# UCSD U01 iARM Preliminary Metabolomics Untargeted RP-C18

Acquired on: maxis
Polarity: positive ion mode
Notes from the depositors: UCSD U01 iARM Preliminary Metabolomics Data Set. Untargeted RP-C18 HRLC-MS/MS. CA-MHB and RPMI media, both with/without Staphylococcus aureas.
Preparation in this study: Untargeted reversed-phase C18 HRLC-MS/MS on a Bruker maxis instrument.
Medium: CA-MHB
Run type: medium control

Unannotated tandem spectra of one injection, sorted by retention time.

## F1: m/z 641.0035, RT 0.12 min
m/z (Th) | Abund
:--- | :---
190.969 | 25
225.987 | 30
263.192 | 23
275.290 | 26
281.989 | 26
290.016 | 25
328.995 | 25
329.993 | 32
336.947 | 29
340.110 | 24
365.139 | 34
373.959 | 28
391.985 | 26
436.785 | 30
478.771 | 25
496.974 | 24
559.950 | 26
582.028 | 62
602.023 | 100
603.029 | 40
621.949 | 30
622.028 | 27

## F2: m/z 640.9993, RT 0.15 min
m/z (Th) | Abund
:--- | :---
96.128 | 25
115.003 | 26
149.949 | 32
248.980 | 28
304.916 | 25
306.989 | 26
326.994 | 31
348.661 | 36
392.899 | 29
395.002 | 26
489.223 | 25
499.881 | 27
550.745 | 28
562.804 | 26
570.233 | 29
572.038 | 26
599.961 | 26
602.021 | 100
617.967 | 37
618.987 | 29
621.007 | 27
637.975 | 39

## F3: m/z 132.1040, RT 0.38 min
m/z (Th) | Abund
:--- | :---
57.979 | 10
77.058 | 12
79.049 | 12
84.047 | 25
85.884 | 10
86.099 | 100
93.044 | 14
103.056 | 11
130.060 | 7

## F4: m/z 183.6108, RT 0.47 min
m/z (Th) | Abund
:--- | :---
81.048 | 3
82.051 | 2
82.066 | 1
83.063 | 13
84.068 | 3
86.097 | 5
91.057 | 5
93.046 | 18
93.073 | 2
95.049 | 2
110.073 | 100
111.076 | 12
116.070 | 2
119.050 | 2
120.083 | 3
121.041 | 2
136.079 | 3
145.075 | 1
153.064 | 2
156.075 | 4
162.105 | 3
178.132 | 1

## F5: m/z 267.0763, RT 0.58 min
m/z (Th) | Abund
:--- | :---
84.050 | 4
91.017 | 4
100.078 | 7
103.056 | 19
108.054 | 6
110.052 | 4
110.073 | 25
120.082 | 100
121.084 | 12
130.067 | 4
131.051 | 5
161.055 | 4
163.128 | 4
166.085 | 19
176.053 | 8
182.027 | 4
203.078 | 8
208.028 | 7
210.046 | 5
240.053 | 7
241.179 | 4
267.078 | 9

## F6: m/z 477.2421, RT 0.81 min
m/z (Th) | Abund
:--- | :---
110.070 | 2
111.099 | 2
120.082 | 3
140.071 | 2
152.034 | 2
154.081 | 2
173.130 | 2
188.071 | 2
205.098 | 2
211.106 | 2
244.005 | 2
247.128 | 2
249.060 | 5
250.116 | 100
251.117 | 12
252.122 | 3
253.152 | 22
254.152 | 2
257.116 | 2
259.106 | 2
264.140 | 2
302.096 | 2

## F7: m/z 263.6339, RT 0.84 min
m/z (Th) | Abund
:--- | :---
84.049 | 15
86.099 | 15
87.059 | 7
93.046 | 19
96.063 | 8
104.056 | 13
110.072 | 100
111.076 | 10
120.085 | 10
124.038 | 8
130.089 | 9
134.041 | 9
147.113 | 10
150.062 | 8
176.090 | 8
181.111 | 8
209.106 | 7
221.056 | 11
227.114 | 10
244.165 | 21
245.139 | 10
245.163 | 9

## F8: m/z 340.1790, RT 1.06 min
m/z (Th) | Abund
:--- | :---
84.046 | 8
93.047 | 7
110.073 | 100
130.051 | 19
138.066 | 6
147.077 | 16
155.093 | 82
176.081 | 9
186.090 | 7
221.104 | 13
227.103 | 9
244.129 | 7
248.113 | 11
249.097 | 41
260.112 | 9
266.124 | 33
267.130 | 8
287.121 | 8
288.107 | 35
289.110 | 7
305.133 | 18
323.146 | 26

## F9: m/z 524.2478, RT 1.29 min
m/z (Th) | Abund
:--- | :---
107.049 | 8
110.075 | 5
136.077 | 4
137.084 | 5
155.082 | 8
184.010 | 5
195.111 | 5
217.117 | 5
227.115 | 5
244.167 | 7
259.106 | 5
261.122 | 42
262.125 | 12
263.131 | 6
264.132 | 100
265.135 | 13
298.113 | 7
314.077 | 7
341.219 | 15
342.221 | 10
410.089 | 5
435.038 | 5

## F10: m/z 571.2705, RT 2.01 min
m/z (Th) | Abund
:--- | :---
87.111 | 10
132.893 | 10
170.919 | 10
187.108 | 100
188.110 | 11
215.141 | 18
226.121 | 10
229.151 | 11
258.108 | 36
268.092 | 45
269.099 | 17
286.103 | 28
286.169 | 11
321.000 | 11
331.163 | 13
367.160 | 14
385.160 | 10
397.134 | 10
428.218 | 14
470.227 | 10
509.146 | 10
568.284 | 11

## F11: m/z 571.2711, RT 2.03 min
m/z (Th) | Abund
:--- | :---
98.096 | 9
138.095 | 10
146.101 | 9
185.057 | 13
187.106 | 100
195.077 | 9
197.125 | 16
213.163 | 12
215.139 | 14
240.098 | 20
258.111 | 16
268.090 | 48
269.094 | 11
286.100 | 16
310.170 | 9
326.202 | 9
364.152 | 10
367.159 | 14
428.211 | 12
437.737 | 10
459.210 | 16
515.129 | 9

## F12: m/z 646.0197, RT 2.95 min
m/z (Th) | Abund
:--- | :---
226.154 | 5
230.163 | 5
248.118 | 6
268.237 | 5
270.901 | 7
285.065 | 5
294.179 | 6
295.165 | 5
309.103 | 7
332.122 | 6
349.133 | 5
370.771 | 5
372.235 | 7
411.269 | 5
456.033 | 6
506.713 | 7
530.524 | 6
562.003 | 5
629.133 | 6
629.297 | 5
644.008 | 100
644.082 | 15
